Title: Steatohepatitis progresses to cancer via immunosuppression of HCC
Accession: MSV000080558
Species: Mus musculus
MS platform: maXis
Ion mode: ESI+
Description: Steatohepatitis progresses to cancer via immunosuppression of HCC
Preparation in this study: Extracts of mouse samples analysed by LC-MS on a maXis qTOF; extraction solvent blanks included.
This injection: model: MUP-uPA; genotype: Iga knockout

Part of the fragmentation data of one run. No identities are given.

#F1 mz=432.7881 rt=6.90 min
Peak m/z:
357.2805 402.2592 412.2710 412.7760 413.2350 413.2795 414.3276 421.2840 421.7813 431.2460
INTENSITY:
79 21 100 35 57 21 25 54 34 43

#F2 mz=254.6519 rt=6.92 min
Peak m/z:
166.9070 169.0549 170.0816 171.0836 207.1194 215.1150 234.1339 242.0357 243.9475 246.1439
INTENSITY:
75 75 90 85 85 77 100 95 80 95

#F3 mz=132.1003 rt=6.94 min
Peak m/z:
86.0943 90.9019 90.9508 104.0056 108.9950 116.0318 121.9627 132.0992
INTENSITY:
100 8 8 7 8 7 7 77

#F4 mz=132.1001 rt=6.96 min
Peak m/z:
86.0930 90.0533 90.9446 110.0165 112.0201 113.9617 132.1012
INTENSITY:
100 4 5 7 8 14 67

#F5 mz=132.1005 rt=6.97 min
Peak m/z:
86.0946 87.0967 93.0158 94.0381 98.8580 112.9897 113.9603 121.9668 132.1021
INTENSITY:
100 21 10 8 5 7 7 5 90

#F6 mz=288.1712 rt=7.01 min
Peak m/z:
85.0985 119.0870 169.0508 169.7983 250.1539 262.1371 268.1548 268.2634 271.2905 286.2759
INTENSITY:
17 13 16 14 17 16 12 34 17 100

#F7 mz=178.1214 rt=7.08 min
Peak m/z:
131.0009 135.9227 136.9553 138.9751 150.9695 166.8338 167.0232 167.1505 175.0749 178.1204
INTENSITY:
19 10 8 11 9 4 8 6 7 100

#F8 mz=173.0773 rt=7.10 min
Peak m/z:
84.9512 122.0208 130.0607 131.9294 131.9930 149.9390 150.0154 150.8961 151.9271 173.0762
INTENSITY:
5 8 12 6 12 55 14 14 9 100

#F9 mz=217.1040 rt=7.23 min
Peak m/z:
99.9845 134.9185 137.0253 150.0140 151.9419 167.0159 194.9644 195.0116 206.1118 217.1050
INTENSITY:
10 7 9 9 11 19 11 20 17 100

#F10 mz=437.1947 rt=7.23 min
Peak m/z:
172.0831 176.1194 276.0854 299.2585 337.2086 370.2937 375.2545 435.1721 435.3026 437.1943
INTENSITY:
8 9 10 18 13 8 9 10 10 100

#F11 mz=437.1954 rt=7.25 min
Peak m/z:
109.0970 135.1160 155.0984 199.1475 221.1564 239.1641 289.0082 371.2924 435.2005 437.1927
INTENSITY:
15 11 9 9 20 11 9 12 33 100

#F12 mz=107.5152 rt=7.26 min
Peak m/z:
84.0112 93.0179 93.0632
INTENSITY:
100 96 86
